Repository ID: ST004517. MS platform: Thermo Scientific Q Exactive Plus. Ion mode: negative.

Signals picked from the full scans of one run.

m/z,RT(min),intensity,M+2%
587.2877,9.40,1.4e5,-
575.2345,9.40,1.3e5,-
668.2769,9.40,8.9e4,-
619.3135,9.41,1.1e5,9
357.1556,9.41,9.1e4,-
275.0926,9.41,2.0e5,-
229.0870,9.41,1.5e5,-
358.1694,9.41,9.0e4,-
146.9660,9.43,6.0e5,-
445.1900,9.44,3.9e5,-
393.1952,9.44,2.2e5,-
234.1136,9.45,3.5e5,-
193.0870,9.45,8.1e4,-
273.1246,9.47,1.3e5,-
241.1083,9.48,1.5e5,-
131.0714,9.48,1.3e5,-
451.1543,9.48,1.3e5,-
1179.6366,9.49,9.1e5,33
611.2848,9.49,4.4e5,8
764.3732,9.49,3.0e5,14
657.2902,9.49,2.1e5,8
674.3191,9.49,2.1e5,11
625.2798,9.49,1.8e5,33
674.2804,9.49,1.3e5,-
734.2250,9.49,9.0e4,-
201.1133,9.50,7.8e5,-
427.1795,9.50,4.8e5,5
649.3076,9.50,2.7e5,8
689.2275,9.50,1.8e5,26
512.2687,9.52,4.2e5,-
437.1751,9.52,8.7e4,-
421.2597,9.52,8.4e4,-
695.3129,9.54,8.3e5,8
522.3073,9.54,1.9e5,-
587.2876,9.54,9.0e4,-
712.3034,9.54,8.7e4,-
272.0930,9.54,7.8e4,-
456.2061,9.55,1.5e5,-
619.2604,9.55,1.2e5,-
464.2765,9.57,7.8e4,-
565.3224,9.59,1.1e5,-
530.2793,9.60,2.0e5,-
551.2348,9.62,5.5e5,7
341.1091,9.62,8.7e4,-
498.2897,9.62,1.4e5,-
499.3278,9.63,2.7e5,6
529.3385,9.63,1.4e5,-
693.3337,9.64,1.9e5,-
511.3276,9.64,8.6e4,-
413.2545,9.65,1.5e5,-
451.1545,9.65,1.3e5,-
487.2373,9.65,9.2e4,-
479.2392,9.65,9.0e4,-
413.2004,9.67,2.4e5,-
739.3392,9.67,7.0e5,11
536.3230,9.68,5.1e5,6
229.1446,9.68,1.5e5,-
245.1396,9.68,1.3e5,-
663.2870,9.69,9.9e4,-
416.2654,9.69,8.0e4,-
369.1742,9.71,3.0e5,-
301.2022,9.71,1.9e5,-
420.2142,9.72,5.7e5,3
427.1796,9.72,3.5e5,-
483.2097,9.72,1.5e5,-
508.3281,9.72,1.0e5,-
422.1856,9.72,8.2e4,-
207.9187,9.72,7.7e4,-
373.0930,9.73,8.3e4,-
418.2812,9.74,1.6e5,-
527.3228,9.74,1.2e5,-
534.1840,9.75,9.4e4,-
266.5884,9.76,8.2e5,-
653.3390,9.76,2.9e5,9
737.3600,9.76,1.5e5,8
273.1709,9.77,1.9e5,-
289.1559,9.77,1.1e5,-
565.3226,9.77,1.1e5,-
448.2817,9.78,1.1e5,-
483.3327,9.78,9.4e4,-
149.0608,9.78,1.3e5,-
290.1433,9.78,1.1e5,-
451.1546,9.79,8.2e4,-
783.3883,9.80,7.0e5,10
146.9660,9.80,5.6e5,-
453.2858,9.80,4.1e5,4
513.3435,9.80,1.9e5,6
514.2846,9.82,1.7e5,-
362.1645,9.82,7.8e4,-
464.3018,9.83,5.3e5,6
499.3279,9.83,1.5e5,-
587.2879,9.83,1.4e5,-
355.2240,9.83,1.3e5,-
277.1083,9.83,8.7e4,-
146.9660,9.83,5.4e5,-
452.3019,9.83,1.9e5,-
545.2792,9.83,1.5e5,-
707.3134,9.83,8.4e4,-
413.2546,9.84,2.3e5,-
407.2803,9.85,4.7e5,4
485.2216,9.85,1.1e5,-
413.2003,9.87,3.5e5,-
478.3173,9.87,3.0e5,5
781.4089,9.87,1.3e5,-
432.2425,9.90,2.0e5,-
491.2630,9.90,1.1e5,-
486.2704,9.90,8.4e4,36
764.3734,9.91,1.4e5,15
827.4157,9.92,6.0e5,10
359.1713,9.92,2.3e5,11
468.2141,9.92,1.9e5,-
445.1901,9.92,4.1e5,-
450.2974,9.93,1.7e5,-
159.1027,9.94,9.3e4,-
483.2096,9.95,2.6e5,-
751.3612,9.95,8.0e4,-
290.1433,9.96,8.7e4,-
551.2347,9.97,3.6e5,-
544.3394,9.97,8.1e4,-
146.9660,9.98,6.4e5,-
825.4365,9.98,1.1e5,-
521.3598,9.98,8.9e4,-
355.2239,9.99,1.1e5,-
451.2701,10.00,6.4e5,-
565.3226,10.00,1.8e5,-
309.1346,10.00,1.0e5,-
405.2645,10.00,9.7e4,-
443.1745,10.01,3.7e5,3
524.2689,10.01,1.4e5,-
466.1984,10.01,8.5e4,-
553.2419,10.01,8.0e4,-
411.2389,10.02,1.8e5,-
871.4684,10.03,5.4e5,14
513.3433,10.03,4.1e5,6
397.1689,10.03,3.0e5,4
202.0511,10.03,1.8e5,-
467.2645,10.03,7.8e4,-
535.3754,10.06,1.0e5,-
772.4111,10.06,9.2e4,12
468.2141,10.06,2.5e5,8
146.9660,10.07,7.0e5,-
485.1854,10.07,8.2e4,-
485.2215,10.08,4.1e5,-
487.2373,10.08,3.9e5,-
423.2752,10.09,6.1e5,4
869.4893,10.09,1.0e5,-
89.0244,10.10,8.2e5,-
572.3262,10.10,8.3e4,-
429.1950,10.12,1.7e5,-
302.6171,10.12,1.2e5,-
915.4969,10.12,5.9e5,14
491.2862,10.12,4.9e5,-
553.2091,10.12,2.0e5,40
514.2785,10.12,1.5e5,-
932.4874,10.12,1.1e5,-
97.4390,10.12,1.0e5,-
505.2575,10.12,9.0e4,-
443.2567,10.13,8.9e5,29
837.5978,10.13,7.6e5,15
116.9285,10.13,5.5e5,-
492.2581,10.13,5.3e5,6
90.6211,10.13,3.3e5,-
552.2025,10.13,2.6e5,-
868.5290,10.13,1.8e5,16
90.7326,10.13,1.7e5,-
507.2049,10.13,1.4e5,-
84.0091,10.13,1.3e5,-
90.6195,10.13,1.2e5,-
101.8213,10.13,1.0e5,-
84.0076,10.13,8.7e4,-
465.2380,10.13,8.4e4,35
357.1920,10.13,8.4e4,-
521.2735,10.13,8.3e4,-
536.3226,10.14,1.6e5,-
497.3118,10.14,1.0e5,-
515.2668,10.14,8.7e4,-
393.1951,10.14,8.2e4,-
450.2972,10.15,2.1e5,-
162.8391,10.15,1.2e5,-
565.3222,10.15,1.2e5,-
543.2548,10.15,9.6e4,-
255.1504,10.15,7.9e4,-
529.2837,10.16,1.1e5,-
555.2577,10.16,1.1e5,-
504.2927,10.16,7.6e4,-
246.1170,10.17,1.8e5,-
467.2646,10.17,8.5e4,-
281.0883,10.18,3.0e5,7
478.3173,10.18,2.0e5,-
913.5179,10.18,9.0e4,-
411.2388,10.19,4.3e5,3
509.2691,10.20,1.6e5,-
385.1869,10.20,1.2e5,-
959.5077,10.23,4.0e5,15
381.2284,10.26,4.6e5,3
373.1869,10.26,3.2e5,-
513.3436,10.26,1.4e5,-
321.1821,10.28,2.1e5,5
464.3018,10.28,3.4e5,8
511.3279,10.28,2.0e5,-
146.9660,10.31,5.6e5,-
1003.5358,10.31,3.3e5,18
271.0614,10.31,1.1e5,-
421.2596,10.32,6.0e5,-
429.1952,10.32,4.3e5,-
467.2650,10.32,4.2e5,-
485.1853,10.32,2.6e5,-
163.0402,10.32,9.1e4,-
450.2975,10.34,2.1e5,-
499.3278,10.34,9.0e4,-
498.2895,10.34,5.1e5,3
190.9286,10.34,3.5e5,-
478.3173,10.34,1.2e5,-
504.2928,10.34,1.1e5,-
1047.5638,10.39,3.0e5,17
293.1033,10.39,2.8e5,-
146.9660,10.40,5.3e5,-
272.1295,10.40,1.8e5,-
506.3488,10.40,1.3e5,-
451.2701,10.40,7.8e4,-
484.2740,10.42,1.7e5,-
653.3187,10.42,1.0e5,-
413.2005,10.42,8.2e4,-
381.2284,10.42,1.9e5,-
347.2441,10.42,1.3e5,-
551.2349,10.43,4.1e5,6
497.3122,10.45,1.3e5,20
1091.5705,10.48,2.6e5,18
285.1134,10.48,1.3e5,-
343.2126,10.48,9.8e4,-
514.2842,10.49,8.1e5,4
607.3137,10.50,8.0e5,9
731.3857,10.50,1.8e5,9
146.9387,10.52,2.1e5,-
480.2139,10.52,1.2e5,-
492.2969,10.52,1.1e5,-
534.3072,10.52,1.2e5,-
329.2334,10.52,1.1e5,-
423.2752,10.54,9.0e4,-
1135.5975,10.55,2.1e5,21
453.2873,10.56,1.9e5,-
529.3383,10.56,1.6e5,-
415.2161,10.57,9.2e4,-
513.2894,10.58,1.2e5,-
450.2977,10.58,1.2e5,-
456.1697,10.59,1.5e5,-
551.1953,10.59,1.4e5,28
441.2407,10.59,8.5e4,32
811.5600,10.60,8.7e5,15
429.1952,10.60,3.4e5,-
473.2521,10.60,3.3e5,6
187.8611,10.60,2.2e5,-
833.5428,10.60,1.9e5,13
490.2809,10.60,1.1e5,-
490.2429,10.60,9.4e4,-
527.3228,10.60,7.7e4,-
146.9660,10.61,8.8e5,-
485.2214,10.61,6.4e5,-
397.1690,10.61,9.7e4,-
1179.6246,10.62,1.8e5,26
497.3122,10.62,7.6e4,-
482.2299,10.65,2.4e5,-
531.2998,10.65,2.0e5,-
384.2504,10.65,8.3e4,-
379.2125,10.66,6.3e5,3
1091.5704,10.66,8.2e4,-
570.3435,10.67,1.4e5,9
331.1301,10.67,1.1e5,-
393.2647,10.67,8.0e4,-
485.1850,10.68,5.1e5,3
387.2024,10.69,5.2e5,3
529.2840,10.70,9.6e4,-
503.2287,10.71,7.0e5,6
215.1289,10.71,4.4e5,-
418.2348,10.71,1.4e5,-
513.3432,10.72,3.7e5,6
471.2024,10.72,3.3e5,-
520.2188,10.72,1.4e5,-
357.0864,10.72,1.1e5,-
514.2842,10.73,2.9e5,-
371.1170,10.74,9.0e4,-
453.2862,10.75,1.1e5,-
327.2178,10.78,2.3e5,-
423.2752,10.78,6.1e5,4
499.3279,10.78,2.0e5,-
491.2629,10.78,1.0e5,-
486.2708,10.78,8.9e4,-
483.3328,10.80,7.5e5,6
115.9207,10.80,7.9e4,-
331.1302,10.80,8.0e4,-
223.1012,10.81,1.4e5,-
415.1433,10.83,2.8e5,-
403.2489,10.84,2.6e5,-
467.2109,10.85,2.6e5,-
493.2240,10.85,2.1e5,-
214.8801,10.85,1.6e5,-
572.3259,10.85,1.1e5,-
556.2194,10.85,9.1e4,-
499.3276,10.87,2.5e5,-
487.2370,10.87,1.9e5,5
379.2125,10.87,1.0e5,-
248.0976,10.89,6.6e5,5
311.0933,10.89,1.3e5,-
115.0400,10.90,3.1e5,-
177.0921,10.90,1.4e5,-
521.3235,10.90,1.0e5,-
361.1269,10.90,7.9e4,-
450.2974,10.90,7.8e4,-
415.2160,10.92,2.5e5,-
481.3169,10.92,1.8e5,-
527.2684,10.92,1.8e5,-
485.2215,10.93,1.0e5,-
564.3653,10.93,1.0e5,-
423.2752,10.94,4.3e5,-
432.2424,10.94,2.7e5,-
315.1352,10.94,2.5e5,-
511.2861,10.94,1.7e5,-
587.2874,10.96,6.6e5,-
345.2282,10.96,5.4e5,2
535.3394,10.97,2.3e5,-
511.3275,10.98,1.5e5,-
116.9285,10.99,4.6e5,-
639.3035,10.99,1.6e5,-
513.3436,10.99,1.3e5,-
401.0878,10.99,1.1e5,-
299.0562,10.99,8.8e4,-
84.9907,10.99,8.2e4,-
517.2839,10.99,8.1e4,-
321.1708,11.00,7.7e4,-
146.9660,11.01,7.0e5,-
290.1434,11.01,1.8e5,-
334.1692,11.02,8.8e4,-
101.9808,11.03,2.3e5,-
391.2490,11.03,1.4e5,-
425.1640,11.03,1.8e5,-
426.1958,11.03,1.3e5,-
369.0590,11.05,6.7e5,-
386.0881,11.05,5.5e5,-
364.0675,11.05,4.1e5,-
603.1507,11.05,2.1e5,-
447.0019,11.05,1.1e5,-
129.9758,11.05,1.1e5,-
403.2700,11.05,4.9e5,-
297.1132,11.05,3.7e5,-
483.3327,11.05,2.6e5,-
347.0771,11.05,2.1e5,-
382.1297,11.05,9.4e4,-
283.1187,11.07,5.3e5,-
116.9284,11.08,7.7e5,-
709.3587,11.08,7.2e5,-
315.1350,11.08,2.9e5,-
360.1089,11.08,2.7e5,-
486.2706,11.08,1.0e5,-
365.2332,11.08,8.8e4,-
242.1761,11.09,5.5e5,-
464.1821,11.09,4.2e5,-
831.5858,11.09,3.3e5,-
493.2613,11.09,2.6e5,-
552.2026,11.09,2.3e5,-
605.2981,11.09,2.2e5,-
553.2878,11.09,2.1e5,-
995.6133,11.09,1.9e5,29
497.3116,11.09,1.8e5,-
553.3376,11.09,1.5e5,-
456.1693,11.09,1.1e5,-
743.3405,11.09,1.1e5,-
383.2074,11.09,1.0e5,-
414.2316,11.09,9.1e4,-
555.2099,11.09,8.3e4,-
521.2734,11.10,3.0e5,-
507.2047,11.10,2.8e5,-
497.3481,11.10,2.6e5,-
869.5341,11.10,2.3e5,-
84.0075,11.10,2.1e5,-
525.2161,11.10,1.9e5,-
453.6052,11.10,1.7e5,-
90.8424,11.10,1.6e5,-
879.6185,11.10,1.5e5,-
878.6129,11.10,1.5e5,-
531.2996,11.10,1.4e5,-
407.5522,11.10,1.3e5,-
829.5713,11.10,1.3e5,-
96.9599,11.10,9.9e4,-
114.9338,11.10,9.8e4,-
376.2163,11.10,9.8e4,-
367.2143,11.10,9.7e4,-
503.2494,11.10,9.1e4,-
90.8439,11.11,8.4e5,-
84.0090,11.11,3.4e5,-
468.2594,11.11,3.0e5,-
113.3226,11.11,3.0e5,-
851.5926,11.11,2.7e5,39
101.8212,11.11,2.6e5,-
505.2566,11.11,2.2e5,-
462.2032,11.11,2.0e5,-
90.3970,11.11,1.8e5,-
467.2411,11.11,1.7e5,-
452.9738,11.11,1.7e5,-
90.9553,11.11,1.6e5,-
415.2156,11.11,1.6e5,-
